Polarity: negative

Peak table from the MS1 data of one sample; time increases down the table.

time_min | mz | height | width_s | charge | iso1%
15.39 | 307.777 | 8.1e0 | 6 | - | -
15.41 | 169.878 | 2.3e1 | 23 | - | -
15.41 | 258.822 | 2.1e1 | 10 | - | -
15.41 | 613.413 | 4.1e0 | 9 | - | -
15.42 | 262.813 | 2.1e1 | 9 | - | -
15.42 | 140.901 | 1.8e1 | 13 | - | -
15.42 | 278.776 | 1.1e1 | 9 | - | -
15.44 | 790.199 | 8.1e0 | 8 | - | -
15.46 | 113.927 | 2.3e1 | 43 | - | -
15.46 | 148.899 | 1.4e1 | 15 | - | -
15.46 | 184.885 | 1.1e1 | 5 | - | -
15.46 | 242.820 | 9.9e0 | 11 | - | -
15.47 | 201.861 | 6.1e0 | 9 | - | -
15.49 | 245.818 | 1.3e1 | 5 | - | -
15.49 | 637.136 | 1.2e1 | 14 | - | -
15.49 | 244.818 | 8.1e0 | 21 | - | -
15.49 | 475.147 | 7.1e0 | 11 | - | -
15.51 | 223.800 | 1.7e1 | 10 | - | -
15.51 | 187.884 | 8.1e0 | 9 | - | -
15.53 | 637.151 | 1.5e1 | 10 | - | -
15.53 | 505.169 | 9.1e0 | 6 | - | -
15.53 | 221.804 | 8.1e0 | 10 | - | -
15.53 | 302.796 | 7.1e0 | 5 | - | -
15.53 | 171.879 | 7.1e0 | 10 | - | -
15.53 | 360.755 | 6.1e0 | 9 | - | -
15.54 | 118.929 | 1.8e1 | 23 | - | -
15.54 | 214.830 | 1.2e1 | 10 | - | -
15.54 | 243.814 | 7.1e0 | 7 | - | -
15.56 | 148.902 | 1.6e1 | 31 | - | -
15.56 | 145.899 | 1.3e1 | 7 | - | -
15.58 | 125.901 | 2.2e1 | 26 | - | -
15.58 | 492.121 | 5.1e0 | 8 | - | -
15.59 | 299.256 | 1.0e1 | 13 | - | -
15.59 | 638.128 | 6.1e0 | 11 | - | -
15.63 | 167.876 | 2.1e1 | 18 | - | -
15.63 | 176.849 | 1.8e1 | 10 | - | -
15.63 | 238.864 | 9.6e0 | 9 | - | -
15.63 | 136.892 | 9.3e0 | 8 | - | -
15.65 | 264.811 | 1.0e1 | 7 | - | -
15.66 | 485.282 | 2.5e1 | 7 | - | -
15.66 | 169.876 | 2.0e1 | 19 | - | -
15.66 | 477.164 | 1.5e1 | 14 | - | -
15.66 | 258.820 | 1.4e1 | 12 | - | -
15.68 | 125.931 | 1.5e1 | 5 | - | -
15.68 | 201.853 | 1.0e1 | 11 | - | -
15.70 | 223.803 | 1.4e1 | 7 | - | -
15.70 | 244.814 | 1.1e1 | 7 | - | -
15.70 | 353.194 | 1.0e1 | 16 | - | -
15.70 | 102.934 | 9.1e0 | 11 | - | -
15.70 | 219.986 | 8.1e0 | 15 | - | -
15.71 | 714.194 | 2.2e1 | 7 | - | -
15.71 | 242.873 | 9.1e0 | 9 | - | -
15.73 | 240.871 | 2.4e1 | 5 | - | -
15.73 | 118.929 | 1.3e1 | 5 | - | -
15.73 | 134.865 | 1.3e1 | 38 | - | -
15.73 | 212.836 | 1.2e1 | 18 | - | -
15.73 | 267.776 | 1.0e1 | 6 | - | -
15.76 | 637.150 | 1.5e1 | 17 | - | -
15.76 | 176.845 | 1.2e1 | 13 | - | -
15.80 | 221.802 | 1.0e1 | 10 | - | -
15.80 | 320.784 | 6.1e0 | 6 | - | -
15.82 | 485.287 | 2.4e1 | 10 | - | -
15.82 | 262.818 | 1.5e1 | 9 | - | -
15.82 | 132.867 | 1.3e1 | 15 | - | -
15.82 | 242.865 | 8.7e0 | 9 | - | -
15.82 | 261.819 | 8.1e0 | 9 | - | -
15.83 | 216.845 | 1.7e1 | 6 | - | -
15.83 | 234.820 | 1.4e1 | 14 | - | -
15.83 | 140.902 | 1.3e1 | 7 | - | -
15.85 | 140.899 | 1.3e1 | 11 | - | -
15.85 | 218.836 | 1.1e1 | 9 | - | -
15.85 | 184.887 | 1.0e1 | 12 | - | -
15.85 | 145.896 | 6.1e0 | 8 | - | -
15.85 | 188.887 | 6.0e0 | 5 | - | -
15.85 | 806.228 | 5.1e0 | 8 | - | -
15.87 | 260.813 | 1.3e1 | 11 | - | -
15.87 | 715.158 | 9.3e0 | 13 | - | -
15.88 | 180.849 | 1.4e1 | 12 | - | -
15.88 | 187.890 | 8.1e0 | 11 | - | -
15.90 | 136.890 | 1.4e1 | 6 | - | -
15.90 | 237.872 | 9.1e0 | 7 | - | -
15.90 | 242.815 | 8.9e0 | 7 | - | -
15.90 | 132.925 | 7.6e0 | 26 | - | -
15.92 | 199.848 | 2.3e1 | 15 | - | -
15.92 | 174.863 | 9.1e0 | 9 | - | -
15.92 | 102.931 | 7.1e0 | 10 | - | -
15.93 | 145.899 | 1.3e1 | 9 | - | -
15.93 | 1003.259 | 7.1e0 | 5 | - | -
15.93 | 283.786 | 6.3e0 | 6 | - | -
15.99 | 113.925 | 2.4e1 | 28 | - | -
15.99 | 789.218 | 1.2e1 | 9 | - | -
15.99 | 122.967 | 9.1e0 | 7 | - | -
16.00 | 225.795 | 1.2e1 | 10 | - | -
16.00 | 499.374 | 7.1e0 | 7 | - | -
16.00 | 134.861 | 6.7e0 | 7 | - | -
16.02 | 164.899 | 2.0e1 | 8 | - | -
16.02 | 384.715 | 1.4e1 | 7 | - | -
16.02 | 140.897 | 1.2e1 | 8 | - | -
16.02 | 190.890 | 1.1e1 | 19 | - | -
16.02 | 125.931 | 1.0e1 | 16 | - | -
16.02 | 219.980 | 7.4e0 | 20 | - | -
16.04 | 325.182 | 2.5e1 | 34 | - | -
16.04 | 156.897 | 1.8e1 | 14 | - | -
16.05 | 125.899 | 1.9e1 | 5 | - | -
16.07 | 262.814 | 1.5e1 | 12 | - | -
16.07 | 314.735 | 8.1e0 | 10 | - | -
16.09 | 143.898 | 9.5e0 | 4 | - | -
16.09 | 219.984 | 8.0e0 | 13 | - | -
16.09 | 517.134 | 7.1e0 | 7 | - | -
16.09 | 184.899 | 5.1e0 | 11 | - | -
16.10 | 169.877 | 1.5e1 | 21 | - | -
16.10 | 132.869 | 1.4e1 | 8 | - | -
16.10 | 235.817 | 9.2e0 | 16 | - | -
16.10 | 355.153 | 6.5e0 | 8 | - | -
16.12 | 167.879 | 1.3e1 | 6 | - | -
16.14 | 159.890 | 2.3e1 | 14 | - | -
16.14 | 299.776 | 1.2e1 | 14 | - | -
16.14 | 781.454 | 4.1e0 | 11 | - | -
16.17 | 236.819 | 9.1e0 | 6 | - | -
16.21 | 304.793 | 5.1e0 | 12 | - | -
16.21 | 230.978 | 5.1e0 | 6 | - | -
16.22 | 182.988 | 2.4e1 | 10 | - | -
16.22 | 258.814 | 9.8e0 | 6 | - | -
16.22 | 443.667 | 3.0e0 | 6 | - | -
16.24 | 102.933 | 1.1e1 | 8 | - | -
16.24 | 243.812 | 6.1e0 | 5 | - | -
16.24 | 790.196 | 5.3e0 | 11 | - | -
16.26 | 114.935 | 1.4e1 | 24 | - | -
16.26 | 113.988 | 3.0e0 | 8 | - | -
16.27 | 134.896 | 2.2e1 | 7 | - | -
16.27 | 158.895 | 1.9e1 | 18 | - | -
16.27 | 156.895 | 1.6e1 | 26 | - | -
16.27 | 695.425 | 1.1e1 | 4 | - | -
16.27 | 382.721 | 9.1e0 | 10 | - | -
16.29 | 184.862 | 1.2e1 | 15 | - | -
16.29 | 278.986 | 1.0e1 | 12 | - | -
16.29 | 144.928 | 9.1e0 | 13 | - | -
16.29 | 789.198 | 9.1e0 | 10 | - | -
16.31 | 198.862 | 1.6e1 | 5 | - | -
16.31 | 283.781 | 1.2e1 | 7 | - | -
16.31 | 256.812 | 7.1e0 | 10 | - | -
16.31 | 304.793 | 5.1e0 | 12 | - | -
16.33 | 326.741 | 4.1e0 | 8 | - | -
16.34 | 132.923 | 1.5e1 | 15 | - | -
16.34 | 397.220 | 1.3e1 | 9 | - | -
16.36 | 303.757 | 5.1e0 | 8 | - | -
16.38 | 926.234 | 1.9e1 | 10 | - | -
16.38 | 169.881 | 1.4e1 | 14 | - | -
16.38 | 136.895 | 1.0e1 | 10 | - | -
16.38 | 134.865 | 9.1e0 | 4 | - | -
16.38 | 256.851 | 4.1e0 | 8 | - | -
16.39 | 280.784 | 1.1e1 | 14 | - | -
16.39 | 381.717 | 1.1e1 | 7 | - | -
16.41 | 176.848 | 1.2e1 | 9 | - | -
16.41 | 483.642 | 7.1e0 | 6 | - | -
16.43 | 284.777 | 7.7e0 | 8 | - | -
16.43 | 140.900 | 7.1e0 | 22 | - | -
16.44 | 134.894 | 2.2e1 | 16 | - | -
16.44 | 399.698 | 1.2e1 | 10 | - | -
16.44 | 123.906 | 1.1e1 | 11 | - | -
16.44 | 143.901 | 9.4e0 | 7 | - | -
16.44 | 353.199 | 5.1e0 | 6 | - | -
16.48 | 197.852 | 9.1e0 | 7 | - | -
16.48 | 125.931 | 8.7e0 | 11 | - | -
16.48 | 237.863 | 5.1e0 | 7 | - | -
16.50 | 146.899 | 1.3e1 | 14 | - | -
16.50 | 114.931 | 8.4e0 | 9 | - | -
16.50 | 265.148 | 7.9e0 | 16 | - | -
16.53 | 382.718 | 1.1e1 | 15 | - | -
16.53 | 220.824 | 7.1e0 | 9 | - | -
16.53 | 259.814 | 4.6e0 | 8 | - | -
16.55 | 299.772 | 1.5e1 | 4 | - | -
16.55 | 198.863 | 1.4e1 | 12 | - | -
16.55 | 278.992 | 5.1e0 | 12 | - | -
16.56 | 164.898 | 1.2e1 | 6 | - | -
16.58 | 485.283 | 2.1e1 | 17 | - | -
16.58 | 381.712 | 1.4e1 | 13 | - | -
16.58 | 118.927 | 1.3e1 | 41 | - | -
16.58 | 185.862 | 7.1e0 | 10 | - | -
16.61 | 144.882 | 2.0e1 | 9 | - | -
16.61 | 169.986 | 9.1e0 | 29 | - | -
16.63 | 142.886 | 1.7e1 | 8 | - | -
16.63 | 102.936 | 1.1e1 | 12 | - | -
16.63 | 483.627 | 1.1e1 | 9 | - | -
16.63 | 246.820 | 1.0e1 | 20 | - | -
16.63 | 125.928 | 6.6e0 | 15 | - | -
16.65 | 144.921 | 1.4e1 | 10 | - | -
16.65 | 216.850 | 1.4e1 | 6 | - | -
16.65 | 397.221 | 1.3e1 | 8 | - | -
16.65 | 167.876 | 8.7e0 | 8 | - | -
16.67 | 184.862 | 2.2e1 | 10 | - | -
16.67 | 219.983 | 1.2e1 | 16 | - | -
16.67 | 714.191 | 1.1e1 | 5 | - | -
16.67 | 271.233 | 6.1e0 | 7 | - | -
16.67 | 166.990 | 5.1e0 | 9 | - | -
16.68 | 114.934 | 1.0e1 | 11 | - | -
16.73 | 159.888 | 1.1e1 | 7 | - | -
16.73 | 143.898 | 6.1e0 | 10 | - | -
16.75 | 169.877 | 1.7e1 | 14 | - | -
16.75 | 161.891 | 1.1e1 | 9 | - | -
16.75 | 158.892 | 1.0e1 | 11 | - | -
16.75 | 638.160 | 6.1e0 | 4 | - | -
16.75 | 171.874 | 5.1e0 | 18 | - | -
16.75 | 148.903 | 3.0e0 | 14 | - | -
16.77 | 384.708 | 2.0e1 | 12 | - | -
16.77 | 425.098 | 1.0e1 | 10 | - | -
16.77 | 169.986 | 9.1e0 | 29 | - | -
16.77 | 691.545 | 8.9e0 | 9 | - | -
16.77 | 125.897 | 5.1e0 | 10 | - | -
16.78 | 144.884 | 1.7e1 | 14 | - | -
16.78 | 164.896 | 1.2e1 | 8 | - | -
16.80 | 383.180 | 1.5e1 | 8 | - | -
16.80 | 160.895 | 1.2e1 | 13 | - | -
16.80 | 132.925 | 1.1e1 | 27 | - | -
16.82 | 279.774 | 5.1e0 | 8 | - | -
16.82 | 667.523 | 4.1e0 | 7 | - | -
16.82 | 654.495 | 4.1e0 | 8 | - | -
16.84 | 295.178 | 3.0e0 | 12 | - | -
16.85 | 926.243 | 2.3e1 | 8 | - | -
16.87 | 385.706 | 1.2e1 | 11 | - | -
16.87 | 639.497 | 6.1e0 | 10 | - | -
16.87 | 148.903 | 3.0e0 | 14 | - | -
16.89 | 102.931 | 9.3e0 | 6 | - | -
16.89 | 309.175 | 4.1e0 | 6 | - | -
16.90 | 283.784 | 1.5e1 | 9 | - | -
16.90 | 198.864 | 1.0e1 | 8 | - | -
16.94 | 245.816 | 9.1e0 | 10 | - | -
16.94 | 140.901 | 8.1e0 | 20 | - | -
16.97 | 160.891 | 1.8e1 | 11 | - | -
16.97 | 198.828 | 7.1e0 | 5 | - | -
16.97 | 812.135 | 3.0e0 | 7 | - | -
16.99 | 160.895 | 2.2e1 | 16 | - | -
16.99 | 485.286 | 2.1e1 | 17 | - | -
16.99 | 161.892 | 2.0e1 | 7 | - | -
16.99 | 216.850 | 1.6e1 | 16 | - | -
16.99 | 167.874 | 1.3e1 | 11 | - | -
16.99 | 433.325 | 4.7e0 | 11 | - | -
17.01 | 167.878 | 2.0e1 | 14 | - | -
17.01 | 123.902 | 1.2e1 | 6 | - | -
17.01 | 425.102 | 1.0e1 | 20 | - | -
17.02 | 158.893 | 2.1e1 | 17 | - | -
17.02 | 114.936 | 1.7e1 | 8 | - | -
17.02 | 240.832 | 8.1e0 | 6 | - | -
17.02 | 150.918 | 6.1e0 | 8 | - | -
17.02 | 465.331 | 4.2e0 | 5 | - | -
17.04 | 234.817 | 1.5e1 | 10 | - | -
17.04 | 180.841 | 1.3e1 | 18 | - | -
17.04 | 715.162 | 1.0e1 | 6 | - | -
17.06 | 142.885 | 2.2e1 | 38 | - | -
17.06 | 691.527 | 1.2e1 | 12 | - | -
17.06 | 125.930 | 1.1e1 | 26 | - | -
17.06 | 100.969 | 5.1e0 | 10 | - | -
17.07 | 189.865 | 6.9e0 | 6 | - | -
17.09 | 299.772 | 1.4e1 | 9 | - | -
17.09 | 219.981 | 1.3e1 | 13 | - | -
17.09 | 381.709 | 1.2e1 | 7 | - | -
17.11 | 692.545 | 8.1e0 | 12 | - | -
17.11 | 143.900 | 8.1e0 | 14 | - | -
17.11 | 264.780 | 5.1e0 | 10 | - | -
17.12 | 135.904 | 1.1e1 | 12 | - | -
17.14 | 325.187 | 2.4e1 | 10 | - | -
17.14 | 805.215 | 7.0e0 | 11 | - | -
17.14 | 517.128 | 6.1e0 | 8 | - | -
17.16 | 216.849 | 1.6e1 | 6 | - | -
17.16 | 169.986 | 1.5e1 | 18 | - | -
17.16 | 653.500 | 1.0e1 | 6 | - | -
17.16 | 398.227 | 6.1e0 | 8 | - | -
17.19 | 278.775 | 7.1e0 | 17 | - | -
17.21 | 134.896 | 1.7e1 | 8 | - | -
17.21 | 262.783 | 1.2e1 | 5 | - | -
17.21 | 180.835 | 4.1e0 | 7 | - | -
17.23 | 926.231 | 2.3e1 | 46 | - | -
17.23 | 1001.257 | 1.1e1 | 4 | - | -
17.23 | 132.922 | 1.1e1 | 32 | - | -
17.23 | 102.932 | 1.0e1 | 10 | - | -
17.24 | 178.839 | 1.7e1 | 10 | - | -
17.24 | 202.858 | 1.1e1 | 11 | - | -
17.24 | 164.896 | 9.1e0 | 5 | - | -
17.26 | 637.155 | 1.5e1 | 4 | - | -
17.26 | 156.898 | 1.0e1 | 9 | - | -
17.26 | 265.148 | 8.1e0 | 21 | - | -
17.28 | 219.986 | 1.6e1 | 6 | - | -
17.28 | 381.712 | 8.3e0 | 9 | - | -
17.28 | 116.485 | 3.0e0 | 9 | - | -
17.29 | 198.863 | 1.3e1 | 5 | - | -
17.31 | 162.896 | 1.1e1 | 5 | - | -
17.31 | 234.822 | 1.0e1 | 15 | - | -
17.31 | 425.096 | 1.0e1 | 12 | - | -
17.33 | 299.782 | 1.3e1 | 7 | - | -
17.33 | 195.853 | 7.1e0 | 12 | - | -
17.33 | 198.829 | 4.5e0 | 14 | - | -
17.35 | 176.842 | 1.0e1 | 19 | - | -
17.35 | 295.177 | 1.0e1 | 7 | - | -
17.36 | 789.193 | 9.1e0 | 7 | - | -
17.38 | 399.706 | 1.3e1 | 13 | - | -
17.40 | 158.894 | 9.1e0 | 9 | - | -
17.40 | 182.868 | 6.1e0 | 5 | - | -
17.41 | 198.860 | 1.1e1 | 10 | - | -
17.41 | 692.522 | 6.1e0 | 9 | - | -
17.43 | 135.900 | 9.1e0 | 10 | - | -
17.43 | 695.540 | 7.1e0 | 7 | - | -
17.43 | 136.892 | 6.1e0 | 12 | - | -
17.43 | 168.992 | 4.1e0 | 8 | - | -
17.46 | 178.843 | 2.3e1 | 18 | - | -
17.46 | 637.149 | 1.9e1 | 12 | - | -
17.46 | 681.533 | 1.4e1 | 9 | - | -
17.48 | 927.250 | 8.1e0 | 10 | - | -
17.48 | 128.037 | 4.1e0 | 9 | - | -
17.50 | 101.935 | 2.1e1 | 20 | - | -
17.50 | 653.494 | 1.1e1 | 4 | - | -
17.50 | 715.186 | 9.1e0 | 13 | - | -
17.53 | 714.172 | 1.2e1 | 10 | - | -
17.53 | 159.889 | 1.2e1 | 4 | - | -
17.53 | 134.894 | 1.2e1 | 9 | - | -
17.53 | 125.900 | 5.6e0 | 7 | - | -
17.55 | 130.992 | 4.1e0 | 12 | - | -
17.58 | 441.251 | 9.7e0 | 10 | - | -
17.60 | 144.885 | 2.3e1 | 8 | - | -
17.60 | 325.179 | 1.9e1 | 6 | - | -
17.60 | 164.894 | 9.1e0 | 7 | - | -
17.62 | 294.180 | 1.8e1 | 13 | - | -
17.62 | 123.903 | 9.1e0 | 12 | - | -
17.62 | 696.537 | 6.2e0 | 6 | - | -
17.62 | 311.163 | 6.1e0 | 9 | - | -
17.63 | 486.287 | 1.1e1 | 7 | - | -
17.65 | 302.785 | 1.5e1 | 9 | - | -
17.65 | 176.841 | 1.2e1 | 5 | - | -
17.65 | 1002.262 | 1.0e1 | 12 | - | -
17.67 | 325.185 | 2.0e1 | 3 | - | -
17.67 | 304.785 | 8.1e0 | 10 | - | -
17.69 | 129.975 | 1.7e1 | 9 | - | -
17.69 | 132.928 | 1.1e1 | 16 | - | -
17.69 | 219.985 | 8.7e0 | 10 | - | -
17.69 | 790.200 | 7.1e0 | 6 | - | -
17.70 | 117.922 | 2.1e1 | 5 | - | -
17.70 | 789.207 | 1.8e1 | 8 | - | -
17.70 | 125.929 | 1.0e1 | 16 | - | -
17.70 | 892.787 | 1.0e1 | 4 | - | -
17.70 | 164.897 | 9.1e0 | 8 | - | -
17.74 | 157.010 | 1.8e1 | 6 | - | -
17.87 | 136.908 | 2.2e1 | 16 | - | -
17.92 | 278.851 | 2.2e1 | 10 | - | -
17.92 | 305.863 | 2.2e1 | 8 | - | -
17.92 | 353.849 | 1.4e1 | 7 | - | -
17.96 | 490.658 | 2.0e1 | 7 | - | -
17.96 | 718.519 | 1.9e1 | 8 | - | -
17.97 | 174.879 | 2.4e1 | 13 | - | -
17.97 | 542.713 | 1.7e1 | 10 | - | -
17.99 | 715.559 | 2.5e1 | 10 | - | -
18.01 | 148.902 | 1.7e1 | 10 | - | -
18.03 | 245.817 | 2.3e1 | 13 | - | -
18.06 | 214.828 | 2.3e1 | 19 | - | -
18.06 | 493.674 | 2.1e1 | 7 | - | -
18.06 | 278.855 | 2.0e1 | 7 | - | -
18.08 | 299.788 | 2.4e1 | 10 | - | -
18.08 | 148.898 | 1.9e1 | 30 | - | -
18.08 | 380.755 | 1.2e1 | 10 | - | -
18.09 | 404.718 | 2.1e1 | 6 | - | -
18.09 | 669.542 | 2.1e1 | 9 | - | -
18.09 | 263.817 | 2.0e1 | 9 | - | -
18.11 | 661.545 | 1.9e1 | 9 | - | -
18.11 | 220.834 | 1.6e1 | 12 | - | -
18.13 | 259.822 | 2.2e1 | 14 | - | -
18.13 | 332.760 | 2.1e1 | 7 | - | -
18.13 | 437.680 | 1.8e1 | 11 | - | -
18.13 | 187.889 | 1.6e1 | 16 | - | -
18.13 | 354.715 | 1.5e1 | 15 | - | -
18.14 | 246.807 | 2.3e1 | 5 | - | -
18.14 | 403.711 | 1.7e1 | 11 | - | -
18.14 | 680.529 | 1.7e1 | 10 | - | -
18.14 | 243.812 | 1.5e1 | 10 | - | -
18.14 | 503.603 | 1.4e1 | 7 | - | -
18.16 | 140.900 | 2.3e1 | 32 | - | -
18.16 | 506.604 | 1.2e1 | 12 | - | -
18.18 | 287.756 | 1.2e1 | 7 | - | -
18.20 | 595.557 | 1.7e1 | 12 | - | -
18.20 | 219.827 | 1.6e1 | 12 | - | -
18.20 | 511.622 | 1.4e1 | 6 | - | -
18.20 | 260.819 | 1.2e1 | 7 | - | -
18.20 | 719.553 | 9.1e0 | 8 | - | -
18.21 | 589.563 | 1.9e1 | 7 | - | -
18.21 | 391.702 | 1.7e1 | 15 | - | -
18.21 | 336.770 | 1.4e1 | 10 | - | -
18.23 | 233.820 | 1.0e1 | 10 | - | -
18.23 | 735.489 | 8.5e0 | 11 | - | -
18.25 | 519.598 | 1.6e1 | 9 | - | -
18.26 | 357.713 | 2.0e1 | 8 | - | -
18.26 | 520.621 | 1.8e1 | 7 | - | -
18.26 | 449.764 | 1.5e1 | 10 | - | -
18.28 | 390.823 | 1.6e1 | 15 | - | -
18.28 | 492.670 | 1.3e1 | 6 | - | -
18.30 | 639.600 | 1.3e1 | 8 | - | -
18.30 | 367.719 | 1.1e1 | 8 | - | -
18.30 | 732.507 | 9.1e0 | 10 | - | -
18.31 | 593.570 | 1.8e1 | 8 | - | -
18.31 | 523.588 | 9.1e0 | 10 | - | -
18.33 | 146.935 | 2.4e1 | 4 | - | -
18.33 | 336.793 | 1.0e1 | 11 | - | -
18.35 | 502.613 | 1.4e1 | 10 | - | -
18.35 | 569.632 | 9.1e0 | 11 | - | -
